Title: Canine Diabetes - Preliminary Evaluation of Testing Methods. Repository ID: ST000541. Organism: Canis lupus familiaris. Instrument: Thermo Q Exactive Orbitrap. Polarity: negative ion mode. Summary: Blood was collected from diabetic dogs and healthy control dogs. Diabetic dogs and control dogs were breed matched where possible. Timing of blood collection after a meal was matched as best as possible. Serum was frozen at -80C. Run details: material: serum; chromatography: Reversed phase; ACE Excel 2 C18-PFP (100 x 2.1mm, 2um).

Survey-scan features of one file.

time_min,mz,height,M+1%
0.99,89.0750,7.1e4,-
1.00,183.0045,6.7e4,-
1.00,183.8482,1.8e5,-
1.00,185.8452,1.3e5,-
1.00,318.9918,7.8e4,-
1.00,88.9011,6.2e4,-
1.01,201.1356,5.4e5,9
1.01,135.9710,1.3e5,-
1.01,157.0618,9.0e4,-
1.01,201.0264,2.6e5,7
1.01,158.0206,1.9e5,-
1.01,218.8170,1.3e5,-
1.01,220.8140,1.2e5,-
1.01,291.0217,1.8e5,-
1.01,115.0148,1.8e5,-
1.01,256.9907,1.6e5,-
1.02,188.0927,1.0e5,-
1.02,190.0721,1.2e5,-
1.03,146.9386,1.9e5,-
1.03,199.0108,7.1e4,-
1.03,196.9205,6.4e4,-
1.03,198.9363,1.3e5,-
1.04,199.8049,1.7e5,-
1.04,197.8079,3.6e5,-
1.04,195.8109,2.8e5,-
1.04,126.0197,2.6e5,-
1.04,190.9284,2.5e5,-
1.05,298.9168,1.7e5,-
1.05,100.9878,1.1e5,-
1.05,234.0255,7.8e4,-
1.05,264.9653,6.8e4,-
1.05,115.0036,2.1e5,-
1.05,244.9914,9.0e4,-
1.05,144.9229,6.3e4,-
1.05,255.8221,7.6e4,-
1.05,257.8189,6.8e4,-
1.06,84.9903,1.6e5,-
1.06,304.0784,7.5e4,-
1.07,164.9473,1.4e5,-
1.07,154.9926,8.5e4,-
1.07,233.0108,6.9e4,-
1.07,152.9960,2.4e5,-
1.07,293.0811,1.4e5,-
1.07,394.0736,8.6e4,-
1.08,139.0513,2.2e5,5
1.08,154.0622,9.2e4,-
1.08,89.0097,1.9e5,-
1.08,351.0560,1.1e5,9
1.08,240.9276,8.6e4,-
1.08,236.9686,6.9e4,-
1.09,218.9458,3.6e5,-
1.09,196.0726,2.9e5,9
1.09,222.0076,1.3e5,-
1.09,222.9356,1.3e5,-
1.09,157.8718,1.0e5,-
1.09,247.0932,1.5e5,-
1.09,215.0151,4.6e5,9
1.09,225.0439,3.8e5,12
1.09,263.0517,1.5e5,-
1.09,158.8466,9.1e4,-
1.09,210.9721,7.4e4,-
1.09,226.9179,7.0e4,-
1.10,164.8360,4.6e5,-
1.10,191.0197,3.8e5,7
1.10,262.0016,3.1e5,11
1.10,114.0197,2.7e5,-
1.10,132.9950,2.7e5,-
1.10,246.0294,2.6e5,9
1.10,146.9611,2.1e5,-
1.10,178.0542,1.1e5,-
1.10,259.9860,9.5e4,-
1.10,170.8708,8.2e4,-
1.10,251.9730,8.0e4,-
1.10,270.0096,7.7e4,-
1.10,420.1929,7.2e4,-
1.10,175.0246,4.9e5,6
1.10,131.0350,4.6e5,5
1.10,83.0134,1.7e5,-
1.10,242.9434,1.3e5,-
1.10,184.0590,1.1e5,-
1.10,96.0088,9.2e4,-
1.11,160.0614,4.2e5,9
1.11,97.0039,1.2e5,-
1.11,204.9795,1.2e5,-
1.11,131.9987,7.3e4,-
1.11,157.0254,7.2e4,-
1.11,181.0174,9.0e4,-
1.11,148.9545,2.5e5,-
1.11,168.9811,8.4e4,-
1.11,281.0873,7.2e4,-
1.11,172.0615,6.3e4,-
1.12,151.0069,2.2e5,-
1.12,176.0564,6.8e4,-
1.12,141.0668,6.4e4,-
1.12,114.0560,1.3e5,-
1.12,147.0267,1.2e5,-
1.12,238.9642,1.0e5,-
1.12,400.0724,6.8e4,-
1.12,231.9553,6.1e4,-
1.12,239.0771,4.6e5,12
